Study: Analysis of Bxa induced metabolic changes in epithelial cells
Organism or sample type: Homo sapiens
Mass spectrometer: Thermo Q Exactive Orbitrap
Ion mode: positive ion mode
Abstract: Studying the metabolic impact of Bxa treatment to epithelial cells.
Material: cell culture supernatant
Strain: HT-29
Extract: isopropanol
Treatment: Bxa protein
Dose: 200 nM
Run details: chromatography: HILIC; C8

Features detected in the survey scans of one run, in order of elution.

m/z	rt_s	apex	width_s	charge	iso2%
525.717	573	3.0e4	5	2	-
203.150	573	2.8e4	4	-	-
441.673	573	2.7e4	5	-	-
112.075	573	2.5e4	5	-	-
429.209	573	2.4e4	4	-	-
489.265	573	2.0e4	3	-	-
331.166	574	1.8e5	5	1	-
521.235	574	1.4e5	4	1	-
488.262	574	1.4e5	4	2	-
645.359	574	1.3e5	4	1	-
293.219	574	7.5e4	5	1	-
689.323	574	7.2e4	4	1	-
623.377	574	6.7e4	4	1	-
337.183	574	4.5e4	5	-	-
353.148	574	3.8e4	5	1	-
530.199	574	3.5e4	7	-	-
521.737	574	3.2e4	4	2	-
226.086	574	2.5e4	8	-	-
591.279	574	2.4e4	4	2	-
418.218	574	2.4e4	4	-	-
510.244	574	1.1e5	4	2	-
415.210	574	7.6e4	4	2	-
426.201	574	7.4e4	4	-	-
359.165	574	7.1e4	6	1	-
683.306	574	6.6e4	4	1	-
185.069	574	5.2e4	5	-	-
437.191	574	4.7e4	4	2	-
507.236	574	4.5e4	3	2	-
541.236	574	4.4e4	6	1	-
430.682	574	3.8e4	4	2	-
194.033	574	3.5e4	9	-	-
514.726	574	3.4e4	4	2	-
580.289	574	2.8e4	3	2	-
477.773	574	2.6e4	4	-	-
215.088	574	2.4e4	8	-	-
692.270	574	2.3e4	5	1	-
522.709	574	2.2e4	5	-	-
205.155	574	1.6e5	1	-	-
668.344	574	2.8e4	4	-	-
101.107	574	2.5e4	5	-	-
527.252	574	2.1e4	5	-	-
232.069	575	2.8e4	7	-	-
559.246	575	2.9e4	6	1	-
440.200	575	2.7e4	4	2	-
147.117	575	9.5e4	7	1	-
147.118	575	5.4e4	4	1	-
143.081	575	2.1e4	4	-	-
227.137	577	2.3e4	5	-	-
309.166	578	3.5e4	9	-	-
366.151	578	2.4e4	5	-	-
156.081	578	2.3e4	2	-	-
132.102	578	1.3e5	3	-	-
291.185	579	4.3e4	6	1	-
156.073	579	2.2e4	4	-	-
246.156	579	4.9e4	4	1	-
156.080	580	2.0e4	3	-	-
157.080	580	1.9e5	5	-	-
388.178	580	5.8e4	7	2	-
170.092	580	2.2e4	13	-	-
130.097	581	2.5e4	8	-	-
191.139	582	6.0e4	4	1	-
175.115	582	3.7e4	3	-	-
292.198	583	5.2e4	6	-	-
253.047	583	3.3e4	15	-	-
255.944	583	2.1e4	10	-	-
143.997	583	1.0e5	11	-	-
122.081	583	7.3e4	12	-	-
262.180	583	2.3e4	12	-	-
144.065	583	2.1e4	10	-	-
151.035	583	2.0e4	12	-	-
170.081	584	2.0e5	9	-	-
84.960	584	1.1e5	10	-	-
74.096	584	7.5e4	8	-	-
175.124	584	2.5e4	8	-	-
158.027	584	1.0e5	20	-	-
232.140	584	4.4e4	3	1	-
147.077	584	2.8e4	12	-	-
188.139	584	2.5e4	3	-	-
325.161	585	3.1e4	5	-	-
296.046	585	2.2e4	6	-	-
163.133	585	1.2e5	16	-	-
157.080	585	7.8e4	2	-	-
148.043	585	2.6e4	4	-	-
110.071	586	1.1e5	2	-	-
370.167	586	2.8e4	5	2	-
266.110	587	1.1e5	2	-	-
170.081	587	1.5e5	4	-	-
265.098	587	2.6e4	2	-	-
266.104	588	3.2e4	3	-	-
266.105	588	6.2e4	4	-	-
178.086	589	6.1e4	7	-	-
81.045	589	5.1e4	5	-	-
382.191	589	3.0e4	5	1	-
163.098	589	4.6e4	5	-	-
265.375	589	2.5e4	5	-	-
264.847	590	2.5e4	3	-	-
123.068	590	4.6e4	5	-	-
267.117	591	2.1e5	6	1	-
266.459	591	2.6e4	3	-	-
263.775	591	2.4e4	3	-	-
